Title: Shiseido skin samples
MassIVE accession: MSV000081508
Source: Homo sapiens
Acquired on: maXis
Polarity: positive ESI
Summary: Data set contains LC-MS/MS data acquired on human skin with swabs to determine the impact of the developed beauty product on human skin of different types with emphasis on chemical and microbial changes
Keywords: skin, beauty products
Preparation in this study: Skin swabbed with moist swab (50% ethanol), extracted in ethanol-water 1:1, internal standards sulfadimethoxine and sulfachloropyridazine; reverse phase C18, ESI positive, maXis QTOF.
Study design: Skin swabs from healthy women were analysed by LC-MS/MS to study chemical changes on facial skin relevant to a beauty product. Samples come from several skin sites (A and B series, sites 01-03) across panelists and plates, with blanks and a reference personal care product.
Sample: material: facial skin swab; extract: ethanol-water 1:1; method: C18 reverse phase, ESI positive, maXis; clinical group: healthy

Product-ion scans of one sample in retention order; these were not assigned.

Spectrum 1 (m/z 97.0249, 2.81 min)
peak_list <- data.frame(mz = c(78.995, 85.958, 89.869),
  h = c(999, 457, 352))

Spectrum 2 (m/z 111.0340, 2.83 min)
peak_list <- data.frame(mz = c(79.017, 88.020, 90.061, 96.007, 97.026, 99.012),
  h = c(544, 366, 173, 575, 439, 999))

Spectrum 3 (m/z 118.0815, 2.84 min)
peak_list <- data.frame(mz = c(83.013, 101.935),
  h = c(888, 999))

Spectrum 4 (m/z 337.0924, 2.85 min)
peak_list <- data.frame(mz = c(206.981, 212.916, 222.917, 293.014, 308.912, 314.846),
  h = c(793, 999, 852, 656, 705, 323))

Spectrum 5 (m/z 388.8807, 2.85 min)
peak_list <- data.frame(mz = c(177.011, 191.161, 260.908, 272.892, 273.943, 274.911, 275.854, 292.197, 292.867, 292.909, 296.842, 299.900, 310.912, 314.838, 316.847, 330.380, 334.860, 339.039, 350.866, 353.876, 354.860, 367.409, 370.870, 372.888, 373.900, 376.650, 387.204),
  h = c(379, 685, 741, 226, 226, 524, 790, 991, 403, 516, 741, 169, 467, 354, 806, 596, 322, 661, 403, 911, 709, 669, 999, 548, 612, 137, 379))

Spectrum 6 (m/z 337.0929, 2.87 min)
peak_list <- data.frame(mz = c(166.129, 172.992, 183.962, 216.084, 239.238, 251.139, 251.885, 260.920, 262.916, 266.862, 276.971, 277.099, 298.867, 302.883, 306.947, 308.902, 314.203, 317.935, 318.027, 320.895, 335.069, 335.212),
  h = c(439, 626, 999, 894, 926, 828, 317, 666, 894, 577, 390, 471, 585, 658, 617, 617, 560, 943, 967, 536, 479, 520))

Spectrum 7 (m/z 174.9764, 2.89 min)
peak_list <- data.frame(mz = c(106.991, 115.033, 115.092, 135.077, 138.945, 156.958, 156.976, 158.966, 164.976, 168.966, 174.979),
  h = c(161, 194, 166, 196, 59, 171, 158, 155, 201, 82, 999))

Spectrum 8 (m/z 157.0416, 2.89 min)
peak_list <- data.frame(mz = c(102.970, 120.976, 151.027),
  h = c(999, 234, 456))

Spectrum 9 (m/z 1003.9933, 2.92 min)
peak_list <- data.frame(mz = c(226.106, 337.106, 533.866, 546.507, 565.990, 720.088, 749.087, 789.980, 809.885, 811.630, 814.094, 847.762, 859.575, 859.615, 869.940, 890.609, 902.191, 907.075, 921.942, 922.023, 926.146, 943.982, 944.990, 945.308, 945.422, 946.662, 947.010, 957.577),
  h = c(129, 149, 123, 272, 155, 186, 119, 75, 208, 242, 36, 46, 172, 103, 46, 46, 208, 42, 105, 113, 109, 999, 105, 113, 107, 57, 89, 121))

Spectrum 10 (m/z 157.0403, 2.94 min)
peak_list <- data.frame(mz = c(104.949, 106.964, 115.966, 120.977, 129.989, 138.987),
  h = c(962, 564, 999, 120, 694, 629))

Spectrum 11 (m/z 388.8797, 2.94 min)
peak_list <- data.frame(mz = c(149.023, 250.862, 257.853, 274.893, 296.901, 298.842, 307.868, 310.911, 314.858, 324.849, 324.923, 332.892, 333.936, 334.862, 334.996, 341.245, 342.860, 346.400, 347.859, 350.175, 352.875, 368.889, 369.393, 369.889, 372.865, 378.885, 386.886, 387.062),
  h = c(592, 638, 630, 484, 699, 515, 938, 884, 500, 384, 653, 561, 800, 500, 507, 500, 600, 577, 922, 546, 377, 922, 469, 500, 354, 999, 722, 646))

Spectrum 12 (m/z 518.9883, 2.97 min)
peak_list <- data.frame(mz = c(142.066, 228.908, 283.016, 294.113, 299.924, 316.852, 316.890, 328.080, 339.140, 370.875, 372.096, 379.363, 392.779, 392.821, 429.002, 434.847, 450.292, 454.930, 465.344, 474.817, 480.206, 498.494, 501.535, 501.795, 507.504, 514.854, 517.285),
  h = c(82, 257, 211, 151, 238, 270, 454, 422, 82, 380, 78, 312, 417, 330, 527, 408, 408, 445, 353, 266, 220, 939, 275, 431, 999, 82, 270))

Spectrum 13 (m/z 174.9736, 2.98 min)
peak_list <- data.frame(mz = c(115.036, 115.997, 133.971, 138.959, 156.962, 159.136),
  h = c(966, 840, 999, 409, 829, 943))

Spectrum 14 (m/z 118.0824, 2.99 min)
peak_list <- data.frame(mz = c(84.958, 118.086),
  h = c(211, 999))

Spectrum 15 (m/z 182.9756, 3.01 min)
peak_list <- data.frame(mz = c(80.002, 90.942, 106.962, 115.958, 131.974, 141.957, 143.984, 145.951, 148.952, 159.968, 160.966, 177.980),
  h = c(50, 253, 300, 187, 382, 498, 234, 217, 198, 999, 176, 385))

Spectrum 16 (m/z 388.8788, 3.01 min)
peak_list <- data.frame(mz = c(240.200, 253.073, 274.906, 275.964, 283.952, 288.854, 291.859, 309.851, 314.856, 316.857, 317.232, 332.873, 334.860, 335.717, 335.860, 338.896, 350.873, 352.875, 357.357, 358.841, 365.170, 365.355, 368.888, 370.812, 370.905, 373.079, 387.227, 387.303),
  h = c(189, 377, 311, 523, 259, 189, 85, 504, 320, 650, 113, 410, 353, 391, 514, 570, 999, 683, 448, 236, 302, 415, 297, 344, 400, 358, 636, 127))

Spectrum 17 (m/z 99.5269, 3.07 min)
peak_list <- data.frame(mz = c(79.017, 88.022, 97.026),
  h = c(403, 999, 350))

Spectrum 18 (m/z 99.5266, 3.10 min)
peak_list <- data.frame(mz = c(88.022, 88.900, 89.092, 96.011, 97.006, 97.027),
  h = c(557, 53, 110, 349, 315, 999))

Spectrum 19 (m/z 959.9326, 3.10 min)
peak_list <- data.frame(mz = c(182.074, 461.349, 489.957, 565.947, 606.718, 619.711, 658.179, 720.358, 756.764, 763.680, 811.811, 823.157, 845.341, 847.652, 861.009, 886.140),
  h = c(260, 999, 598, 425, 346, 165, 425, 692, 456, 291, 511, 401, 488, 307, 142, 732))

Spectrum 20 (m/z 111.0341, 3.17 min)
peak_list <- data.frame(mz = c(79.016, 88.025, 97.025, 99.011),
  h = c(889, 999, 480, 909))

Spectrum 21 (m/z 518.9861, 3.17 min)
peak_list <- data.frame(mz = c(95.010, 247.936, 248.918, 319.186, 319.939, 321.931, 347.996, 348.824, 386.959, 390.411, 417.056, 423.880, 434.945, 438.838, 454.360, 454.934, 462.918, 470.857, 479.278, 480.806, 481.819, 484.813, 498.506, 507.491, 510.009, 514.046, 516.279, 516.518),
  h = c(277, 247, 238, 250, 306, 368, 218, 176, 329, 218, 241, 557, 270, 303, 221, 205, 345, 143, 316, 293, 182, 75, 312, 999, 475, 312, 335, 339))

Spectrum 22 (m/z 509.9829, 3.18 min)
peak_list <- data.frame(mz = c(264.904, 284.871, 304.014, 306.900, 321.927, 339.058, 354.829, 366.856, 395.003, 404.828, 412.870, 420.803, 421.320, 421.867, 443.865, 451.478, 453.955, 454.395, 455.027, 460.495, 490.847, 498.490, 498.575, 505.274, 507.494, 508.010),
  h = c(279, 81, 230, 51, 120, 37, 41, 132, 195, 232, 98, 57, 126, 124, 201, 183, 236, 112, 149, 189, 128, 393, 183, 208, 999, 317))

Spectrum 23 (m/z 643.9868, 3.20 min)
peak_list <- data.frame(mz = c(127.900, 179.137, 309.673, 323.926, 411.240, 411.317, 458.860, 483.401, 507.828, 514.740, 534.696, 607.740, 619.017, 623.557, 634.624),
  h = c(200, 200, 200, 211, 999, 211, 932, 799, 910, 932, 799, 821, 633, 877, 466))

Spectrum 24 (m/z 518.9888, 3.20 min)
peak_list <- data.frame(mz = c(229.929, 230.054, 230.169, 249.065, 300.968, 328.269, 330.878, 342.858, 380.950, 386.393, 388.817, 451.499, 451.942, 452.165, 453.943, 475.561, 481.091, 483.951, 487.278, 487.322, 498.485, 499.513, 503.984, 507.492, 507.989, 509.905, 513.243),
  h = c(138, 57, 75, 200, 49, 221, 210, 280, 221, 221, 166, 267, 47, 301, 166, 49, 164, 176, 60, 106, 423, 42, 83, 999, 208, 130, 47))

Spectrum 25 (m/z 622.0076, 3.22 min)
peak_list <- data.frame(mz = c(204.981, 226.919, 229.921, 242.936, 244.922, 250.911, 269.937, 285.945, 288.932, 329.958, 331.952, 336.948, 360.370, 394.829, 437.845, 460.832, 464.890, 475.991, 477.968, 478.020, 487.738, 516.314, 527.834, 538.042, 541.002, 548.713, 560.248, 593.604),
  h = c(655, 736, 349, 526, 660, 403, 435, 360, 537, 354, 645, 376, 317, 435, 446, 483, 322, 999, 489, 354, 478, 489, 387, 344, 344, 602, 381, 736))

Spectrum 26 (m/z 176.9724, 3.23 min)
peak_list <- data.frame(mz = c(116.994, 132.031, 157.964, 158.969, 159.200, 174.989),
  h = c(719, 699, 479, 929, 190, 999))

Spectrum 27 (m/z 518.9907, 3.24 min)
peak_list <- data.frame(mz = c(195.094, 228.913, 236.952, 247.903, 321.928, 324.188, 341.873, 342.923, 351.371, 370.448, 372.833, 374.810, 420.979, 424.816, 431.946, 439.845, 442.492, 444.873, 447.276, 454.930, 461.270, 471.808, 471.987, 496.986, 498.225, 498.497, 507.489, 509.921),
  h = c(187, 336, 225, 260, 166, 257, 152, 152, 298, 234, 155, 155, 222, 149, 143, 228, 225, 245, 222, 149, 140, 234, 269, 140, 155, 540, 999, 219))

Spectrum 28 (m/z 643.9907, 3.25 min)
peak_list <- data.frame(mz = c(208.052, 262.994, 383.452, 392.830, 394.753, 430.392, 457.768, 468.824, 504.799, 505.869, 538.812, 556.779, 558.874, 560.922, 590.308, 597.744, 623.228),
  h = c(276, 609, 961, 523, 171, 647, 790, 571, 999, 162, 409, 494, 533, 552, 533, 571, 514))

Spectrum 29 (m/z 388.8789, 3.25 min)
peak_list <- data.frame(mz = c(147.061, 221.900, 230.919, 267.263, 282.894, 294.902, 314.862, 316.851, 319.879, 320.878, 326.158, 328.923, 331.213, 332.863, 334.852, 338.895, 342.157, 346.924, 352.865, 353.875, 354.867, 359.824, 365.352, 368.862, 370.880, 386.882, 387.184, 387.221),
  h = c(182, 239, 200, 148, 267, 153, 402, 327, 296, 226, 47, 132, 117, 187, 176, 187, 135, 197, 135, 174, 257, 272, 166, 125, 999, 135, 218, 156))

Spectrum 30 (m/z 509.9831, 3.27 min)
peak_list <- data.frame(mz = c(95.011, 230.930, 247.934, 250.915, 268.116, 289.947, 330.977, 338.814, 338.871, 339.241, 358.867, 371.876, 375.830, 396.864, 400.778, 418.779, 431.346, 442.501, 454.924, 460.503, 480.489, 480.942, 495.962, 498.500, 498.987, 507.275, 507.498, 507.996),
  h = c(331, 217, 156, 150, 165, 202, 238, 232, 165, 171, 283, 256, 178, 301, 307, 211, 265, 199, 214, 217, 259, 277, 178, 824, 608, 138, 999, 722))

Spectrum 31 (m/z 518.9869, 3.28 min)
peak_list <- data.frame(mz = c(95.010, 128.072, 229.923, 238.949, 285.871, 306.868, 311.869, 329.979, 330.864, 352.820, 392.806, 396.990, 413.784, 426.811, 433.380, 474.790, 477.522, 481.844, 491.197, 497.033, 498.492, 498.813, 498.844, 498.985, 507.510, 508.000, 512.879, 516.999),
  h = c(160, 222, 213, 248, 195, 165, 266, 160, 183, 210, 195, 189, 299, 387, 355, 245, 174, 230, 263, 242, 620, 163, 168, 278, 999, 446, 186, 216))

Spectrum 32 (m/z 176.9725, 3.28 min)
peak_list <- data.frame(mz = c(89.969, 133.981, 146.967, 149.985, 161.101),
  h = c(732, 508, 655, 655, 999))

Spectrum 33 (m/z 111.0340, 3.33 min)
peak_list <- data.frame(mz = c(87.003, 88.021, 97.027, 98.007, 99.012),
  h = c(424, 674, 999, 266, 244))

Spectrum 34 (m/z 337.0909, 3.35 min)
peak_list <- data.frame(mz = c(235.894, 258.903, 265.068, 273.203, 273.908, 277.171, 283.324, 292.829, 293.949, 300.905, 305.940, 308.910, 312.718, 335.143),
  h = c(602, 571, 335, 676, 540, 403, 68, 515, 112, 999, 695, 217, 130, 503))

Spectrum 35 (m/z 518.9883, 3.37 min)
peak_list <- data.frame(mz = c(229.914, 252.992, 256.966, 328.060, 342.945, 367.979, 389.902, 399.975, 424.489, 429.030, 439.992, 450.932, 452.323, 458.991, 462.836, 469.741, 471.519, 498.504, 499.010, 501.072, 502.794, 507.495, 509.489, 517.007),
  h = c(372, 59, 262, 424, 300, 413, 207, 41, 300, 169, 303, 575, 220, 286, 69, 279, 234, 389, 190, 334, 196, 999, 341, 293))

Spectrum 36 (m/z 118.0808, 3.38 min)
peak_list <- data.frame(mz = c(89.550),
  h = c(999))

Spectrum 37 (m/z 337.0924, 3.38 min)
peak_list <- data.frame(mz = c(136.992, 173.009, 187.064, 225.890, 237.019, 244.868, 275.852, 279.707, 283.912, 290.896, 310.910, 318.905, 320.866, 334.977, 335.241),
  h = c(164, 853, 723, 792, 155, 999, 155, 155, 448, 526, 396, 819, 112, 500, 551))

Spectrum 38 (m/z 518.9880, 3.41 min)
peak_list <- data.frame(mz = c(147.061, 227.923, 238.973, 247.928, 263.134, 275.119, 275.928, 318.924, 387.020, 406.477, 421.826, 442.798, 444.787, 446.814, 454.972, 467.849, 480.484, 480.982, 484.796, 498.493, 498.993, 499.032, 500.055, 500.792, 507.508, 508.016, 510.000, 511.005),
  h = c(154, 53, 104, 121, 55, 106, 118, 119, 93, 174, 156, 81, 91, 96, 159, 61, 273, 232, 162, 651, 116, 123, 88, 197, 999, 111, 152, 119))

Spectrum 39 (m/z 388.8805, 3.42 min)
peak_list <- data.frame(mz = c(242.906, 256.889, 269.895, 274.895, 277.833, 296.838, 297.841, 299.838, 300.205, 310.911, 313.112, 313.843, 314.893, 316.848, 317.850, 321.939, 329.917, 332.870, 334.871, 341.239, 366.969, 368.881, 370.891, 372.272, 372.980, 380.860, 381.264, 386.886),
  h = c(733, 525, 841, 812, 410, 503, 503, 474, 532, 740, 431, 755, 489, 669, 496, 812, 503, 403, 740, 518, 618, 999, 482, 697, 424, 604, 575, 424))

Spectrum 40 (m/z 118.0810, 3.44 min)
peak_list <- data.frame(mz = c(82.010, 100.023),
  h = c(285, 999))

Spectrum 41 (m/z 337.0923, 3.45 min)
peak_list <- data.frame(mz = c(163.000, 237.226, 242.913, 250.950, 254.907, 260.918, 269.873, 274.895, 281.175, 289.906, 308.914, 312.898, 314.928, 320.082, 320.910, 330.941, 335.124),
  h = c(469, 272, 482, 368, 320, 565, 92, 267, 193, 399, 351, 184, 232, 171, 999, 342, 259))

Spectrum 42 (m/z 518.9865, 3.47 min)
peak_list <- data.frame(mz = c(89.057, 133.082, 147.837, 242.947, 252.088, 259.936, 265.909, 284.882, 289.937, 328.804, 384.783, 386.973, 390.849, 393.825, 397.892, 409.781, 431.944, 467.959, 489.836, 493.797, 498.495, 504.462, 504.778, 507.491, 507.998, 510.506, 516.502),
  h = c(157, 248, 56, 234, 266, 266, 248, 171, 189, 192, 222, 222, 284, 183, 151, 319, 160, 98, 219, 287, 999, 68, 177, 952, 393, 402, 222))

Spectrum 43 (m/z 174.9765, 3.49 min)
peak_list <- data.frame(mz = c(130.042, 134.979, 148.045, 156.967, 159.972, 163.967, 164.054, 174.978),
  h = c(195, 238, 145, 75, 126, 115, 140, 999))

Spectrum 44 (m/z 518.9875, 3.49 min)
peak_list <- data.frame(mz = c(89.060, 95.009, 323.149, 323.308, 338.987, 370.828, 375.827, 387.853, 414.856, 420.942, 422.000, 424.460, 439.000, 449.517, 459.896, 470.882, 480.849, 489.305, 498.491, 498.782, 498.979, 499.982, 507.499, 509.552, 516.503, 516.744),
  h = c(284, 150, 159, 309, 366, 142, 244, 99, 221, 221, 51, 301, 270, 230, 119, 179, 179, 165, 999, 97, 48, 145, 522, 210, 712, 99))

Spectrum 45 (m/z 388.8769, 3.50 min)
peak_list <- data.frame(mz = c(196.908, 245.109, 275.884, 284.927, 295.824, 299.845, 310.905, 314.332, 314.847, 318.848, 322.384, 332.862, 334.854, 337.384, 339.908, 341.214, 342.916, 351.879, 352.878, 368.880, 370.881, 372.883, 373.879, 378.861, 386.969),
  h = c(312, 174, 149, 179, 209, 131, 163, 128, 247, 112, 192, 225, 231, 44, 227, 247, 154, 133, 293, 101, 999, 199, 135, 119, 142))

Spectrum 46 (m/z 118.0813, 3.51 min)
peak_list <- data.frame(mz = c(99.947, 108.012),
  h = c(722, 999))

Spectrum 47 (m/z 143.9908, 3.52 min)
peak_list <- data.frame(mz = c(84.960, 89.977, 99.001, 108.912, 110.011, 113.002, 115.965, 120.023, 120.984, 125.986, 133.980, 138.994),
  h = c(999, 328, 248, 378, 263, 89, 363, 387, 502, 492, 556, 273))

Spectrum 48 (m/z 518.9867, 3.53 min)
peak_list <- data.frame(mz = c(323.400, 348.980, 360.783, 374.350, 377.090, 388.883, 395.486, 395.892, 433.941, 446.844, 450.367, 451.956, 451.989, 454.794, 454.865, 459.817, 468.378, 470.798, 480.486, 498.495, 499.005, 502.880, 507.494, 508.005, 510.007, 510.504, 517.007, 518.989),
  h = c(147, 189, 291, 183, 130, 136, 151, 174, 142, 128, 140, 115, 274, 221, 155, 164, 223, 121, 617, 999, 128, 149, 604, 227, 185, 223, 123, 257))

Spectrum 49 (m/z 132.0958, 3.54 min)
peak_list <- data.frame(mz = c(86.093, 113.959),
  h = c(974, 999))

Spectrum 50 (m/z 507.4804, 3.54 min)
peak_list <- data.frame(mz = c(188.976, 215.036, 226.962, 227.023, 237.073, 247.938, 248.930, 249.924, 319.939, 355.876, 361.122, 366.817, 383.339, 406.987, 418.318, 419.370, 424.872, 425.263, 428.856, 433.867, 436.780, 438.835, 478.826, 480.483, 489.505, 498.491, 503.164, 505.293),
  h = c(279, 183, 276, 226, 258, 251, 186, 161, 199, 301, 230, 348, 425, 226, 208, 239, 369, 248, 391, 329, 164, 211, 211, 254, 248, 999, 183, 236))

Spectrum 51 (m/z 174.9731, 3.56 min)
peak_list <- data.frame(mz = c(131.039, 138.967, 156.961),
  h = c(857, 616, 999))
